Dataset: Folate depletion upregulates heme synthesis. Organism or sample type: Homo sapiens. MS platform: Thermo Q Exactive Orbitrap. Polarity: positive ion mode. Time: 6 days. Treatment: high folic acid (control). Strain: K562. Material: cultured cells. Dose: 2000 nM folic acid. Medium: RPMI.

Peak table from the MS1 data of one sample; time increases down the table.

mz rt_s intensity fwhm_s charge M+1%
156.066 462 1.0e5 22 - -
202.071 464 1.3e6 15 1 9
235.129 464 5.6e5 15 - -
260.077 464 4.7e5 39 - -
200.056 464 4.5e5 28 - -
339.264 464 3.8e5 45 1 20
417.210 464 3.4e5 13 - -
143.082 464 3.3e5 35 - -
280.103 464 3.2e5 13 - -
284.197 464 2.9e5 48 - -
235.045 464 2.7e5 15 - -
177.087 464 2.6e5 20 - -
273.001 464 2.5e5 13 - -
233.063 464 1.8e5 11 - -
146.981 464 1.8e5 52 - -
227.103 464 1.6e5 26 - -
236.077 464 1.6e5 17 - -
163.054 464 1.3e5 63 - -
250.051 464 1.1e5 15 - -
111.055 464 1.1e5 54 - -
203.184 464 1.1e5 50 - -
344.193 464 1.0e5 17 - -
294.119 464 1.0e5 9 - -
318.082 466 1.6e6 13 1 12
274.104 466 4.6e5 20 - -
170.045 466 3.4e5 30 - -
302.136 466 2.3e5 13 - -
144.029 466 2.1e5 20 - -
230.114 466 2.0e5 22 - -
174.040 466 1.7e5 35 - -
329.098 466 1.6e5 22 - -
200.165 466 1.6e5 54 - -
449.040 466 1.4e5 22 - -
119.086 466 1.2e5 58 - -
239.078 466 1.1e5 20 - -
236.014 468 8.0e5 28 - -
315.175 468 2.3e5 50 - -
270.109 468 1.7e5 13 - -
148.043 468 1.2e5 9 - -
810.134 470 1.1e6 17 1 30
405.571 470 5.0e5 17 2 28
204.098 470 4.9e5 13 - -
176.092 470 2.9e5 20 - -
279.071 470 1.5e5 35 - -
188.056 470 1.3e5 24 - -
212.056 472 9.0e5 15 - -
89.038 472 5.6e5 11 - -
111.017 472 4.7e5 15 - -
371.113 472 2.7e5 13 - -
177.128 472 2.7e5 298 - -
226.035 472 2.6e5 15 - -
89.012 472 1.9e5 9 - -
134.093 472 1.8e5 15 - -
266.070 472 1.4e5 11 - -
161.038 472 1.3e5 13 - -
341.062 472 1.0e5 17 - -
90.032 475 5.8e5 11 - -
205.082 475 1.7e5 22 - -
136.062 475 1.5e5 15 - -
222.085 475 1.4e5 15 - -
242.114 475 1.1e5 37 - -
313.144 475 1.1e5 54 - -
262.056 475 1.0e5 22 - -
136.022 475 1.0e5 19 - -
128.034 477 1.1e6 22 - -
198.089 477 1.0e6 13 - -
230.186 477 8.7e5 20 1 11
337.103 477 8.4e5 20 1 20
315.082 477 3.7e5 15 - -
365.083 477 3.0e5 15 - -
168.066 477 2.7e5 22 - -
141.030 477 2.6e5 24 - -
89.057 477 1.8e5 11 - -
261.083 477 1.6e5 11 - -
88.076 477 1.4e5 52 - -
89.107 477 1.3e5 35 - -
203.053 477 1.3e5 20 - -
274.188 477 1.1e5 20 - -
130.061 477 1.1e5 9 - -
214.127 477 1.0e5 24 - -
221.113 479 2.7e5 15 - -
197.053 479 1.4e5 11 - -
173.092 481 1.7e6 17 1 8
213.124 481 8.9e5 100 - -
147.023 481 7.4e5 19 - -
195.038 481 5.2e5 15 - -
218.114 481 3.8e5 15 - -
261.123 481 1.8e5 13 - -
262.105 481 1.5e5 13 - -
304.067 481 1.5e5 13 - -
261.097 481 1.4e5 11 - -
123.041 481 1.2e5 33 - -
402.067 481 1.1e5 19 - -
155.045 483 1.3e6 26 1 8
244.129 483 7.8e5 17 1 13
276.108 483 4.3e5 17 - -
240.051 483 3.0e5 15 - -
167.053 483 2.6e5 9 - -
185.008 483 2.3e5 13 - -
232.045 483 1.9e5 13 - -
